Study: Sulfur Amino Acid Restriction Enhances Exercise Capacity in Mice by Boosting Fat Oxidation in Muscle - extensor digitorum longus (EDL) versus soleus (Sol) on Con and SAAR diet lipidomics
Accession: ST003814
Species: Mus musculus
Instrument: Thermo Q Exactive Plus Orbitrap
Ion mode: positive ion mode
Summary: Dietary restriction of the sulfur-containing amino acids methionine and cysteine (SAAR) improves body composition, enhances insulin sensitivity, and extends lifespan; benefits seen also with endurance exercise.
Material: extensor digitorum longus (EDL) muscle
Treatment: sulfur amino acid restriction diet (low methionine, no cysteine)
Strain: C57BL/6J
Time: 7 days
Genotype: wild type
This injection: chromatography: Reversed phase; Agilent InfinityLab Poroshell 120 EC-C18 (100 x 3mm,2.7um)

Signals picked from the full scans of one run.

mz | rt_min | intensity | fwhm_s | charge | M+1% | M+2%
566.587 | 17.16 | 4.8e5 | 24 | 1 | 35 | -
962.766 | 17.16 | 2.9e5 | 27 | - | - | -
668.654 | 17.16 | 2.6e5 | 11 | - | - | -
926.745 | 17.18 | 1.4e6 | 14 | 1 | 65 | -
655.484 | 17.18 | 5.1e5 | 10 | 1 | 46 | -
666.603 | 17.21 | 9.5e5 | 14 | - | - | -
730.598 | 17.21 | 3.1e5 | 20 | 1 | 61 | -
846.695 | 17.21 | 2.5e5 | 10 | 1 | 58 | -
758.383 | 17.23 | 9.7e5 | 13 | 1 | 35 | -
586.462 | 17.23 | 6.8e5 | 11 | 1 | 47 | -
728.583 | 17.23 | 5.3e5 | 8 | 1 | 43 | -
835.506 | 17.25 | 1.3e6 | 15 | 1 | 43 | -
618.618 | 17.25 | 8.6e5 | 10 | 1 | 45 | -
600.478 | 17.25 | 7.7e5 | 31 | 1 | 47 | -
547.346 | 17.25 | 3.5e5 | 8 | - | - | -
778.800 | 17.25 | 2.8e5 | 10 | 1 | 45 | -
658.611 | 17.25 | 2.8e5 | 7 | - | - | -
747.470 | 17.25 | 2.7e5 | 8 | 1 | 52 | -
723.733 | 17.25 | 2.4e5 | 8 | - | - | -
995.912 | 17.25 | 2.2e5 | 14 | - | - | -
628.587 | 17.25 | 2.1e5 | 14 | - | - | -
718.598 | 17.28 | 4.0e5 | 10 | 1 | 49 | -
666.567 | 17.28 | 3.2e5 | 14 | 1 | 61 | -
708.613 | 17.30 | 6.0e5 | 8 | 1 | 38 | -
922.771 | 17.30 | 5.9e5 | 22 | 1 | 68 | 22
860.732 | 17.30 | 5.9e5 | 22 | - | - | -
907.700 | 17.30 | 4.9e5 | 15 | 1 | 78 | -
685.538 | 17.30 | 4.8e5 | 11 | 1 | 51 | -
300.232 | 17.30 | 2.5e5 | 8 | - | - | -
818.832 | 17.30 | 2.1e5 | 15 | 1 | 67 | -
750.661 | 17.32 | 1.7e6 | 11 | 1 | 51 | 11
762.660 | 17.32 | 1.5e6 | 15 | - | - | -
536.576 | 17.32 | 1.4e6 | 8 | 1 | 42 | -
736.645 | 17.32 | 1.2e6 | 21 | 1 | 48 | -
984.824 | 17.32 | 5.9e5 | 20 | 1 | 68 | -
764.677 | 17.32 | 4.9e5 | 14 | - | - | -
910.705 | 17.32 | 4.8e5 | 8 | 1 | 56 | -
623.681 | 17.32 | 4.0e5 | 10 | 1 | 47 | -
894.693 | 17.32 | 2.7e5 | 11 | 1 | 65 | -
672.593 | 17.32 | 2.2e5 | 13 | - | - | -
924.720 | 17.35 | 1.2e6 | 10 | 1 | 54 | -
837.615 | 17.35 | 9.4e5 | 8 | 1 | 59 | 16
938.736 | 17.35 | 6.1e5 | 10 | 1 | 78 | 24
667.613 | 17.35 | 4.8e5 | 144 | - | - | -
954.730 | 17.35 | 4.1e5 | 8 | 1 | 62 | -
854.642 | 17.35 | 3.0e5 | 10 | 1 | 65 | -
898.726 | 17.35 | 2.5e5 | 20 | 1 | 59 | -
571.355 | 17.35 | 2.4e5 | 7 | - | - | -
846.661 | 17.37 | 5.9e5 | 13 | 1 | 70 | 67
852.729 | 17.39 | 1.5e6 | 15 | 1 | 71 | 20
763.664 | 17.39 | 6.9e5 | 15 | - | - | -
668.583 | 17.39 | 6.6e5 | 11 | 1 | 59 | -
321.315 | 17.39 | 2.4e5 | 211 | - | - | -
536.549 | 17.39 | 2.0e5 | 8 | - | - | -
692.582 | 17.42 | 1.3e6 | 14 | 1 | 47 | -
574.462 | 17.42 | 7.6e5 | 15 | 1 | 39 | -
830.663 | 17.42 | 6.2e5 | 8 | 1 | 49 | -
734.630 | 17.42 | 4.5e5 | 8 | 1 | 48 | -
890.745 | 17.42 | 3.6e5 | 15 | 1 | 70 | -
810.718 | 17.42 | 2.5e5 | 10 | - | - | -
638.645 | 17.42 | 2.4e5 | 14 | - | - | -
642.307 | 17.42 | 2.4e5 | 201 | - | - | -
711.552 | 17.42 | 2.4e5 | 7 | - | - | -
776.676 | 17.44 | 1.4e6 | 10 | 1 | 47 | 13
886.749 | 17.44 | 9.3e5 | 21 | 1 | 64 | -
788.677 | 17.44 | 8.4e5 | 10 | 1 | 59 | -
948.786 | 17.44 | 6.2e5 | 22 | 1 | 64 | 25
490.462 | 17.44 | 5.6e5 | 8 | - | - | -
565.603 | 17.44 | 3.1e5 | 8 | - | - | -
598.540 | 17.44 | 3.1e5 | 11 | - | - | -
904.905 | 17.44 | 2.2e5 | 74 | 1 | 65 | -
748.790 | 17.46 | 4.9e5 | 11 | 1 | 61 | -
964.780 | 17.46 | 2.1e5 | 14 | - | - | -
832.701 | 17.46 | 2.0e5 | 17 | - | - | -
836.734 | 17.49 | 7.7e5 | 27 | - | - | -
933.715 | 17.49 | 5.5e5 | 13 | 1 | 66 | -
591.497 | 17.49 | 5.0e5 | 28 | - | - | -
956.791 | 17.49 | 4.7e5 | 14 | 1 | 69 | -
934.805 | 17.49 | 4.1e5 | 21 | 1 | 65 | -
948.822 | 17.49 | 3.8e5 | 13 | 1 | 66 | -
670.541 | 17.49 | 2.9e5 | 11 | - | - | -
818.868 | 17.49 | 2.3e5 | 8 | - | - | -
960.823 | 17.51 | 1.3e6 | 15 | 1 | 60 | -
767.443 | 17.51 | 2.8e5 | 17 | - | - | -
501.430 | 17.51 | 2.8e5 | 8 | - | - | -
568.566 | 17.51 | 2.5e5 | 29 | - | - | -
632.634 | 17.53 | 1.3e6 | 10 | 1 | 45 | -
313.273 | 17.53 | 5.6e5 | 11 | - | - | -
883.700 | 17.53 | 5.3e5 | 14 | 1 | 55 | -
737.749 | 17.53 | 3.6e5 | 10 | - | - | -
916.760 | 17.53 | 3.2e5 | 13 | 1 | 63 | -
583.566 | 17.53 | 2.8e5 | 8 | - | - | -
672.627 | 17.53 | 2.7e5 | 6 | - | - | -
723.733 | 17.53 | 2.3e5 | 6 | - | - | -
694.598 | 17.56 | 1.4e6 | 10 | 1 | 44 | -
682.430 | 17.56 | 6.2e5 | 8 | - | - | -
419.242 | 17.56 | 3.5e5 | 180 | - | - | -
768.517 | 17.56 | 3.0e5 | 7 | - | - | -
623.368 | 17.58 | 1.3e6 | 10 | 1 | 44 | -
912.765 | 17.58 | 1.1e6 | 17 | 1 | 57 | -
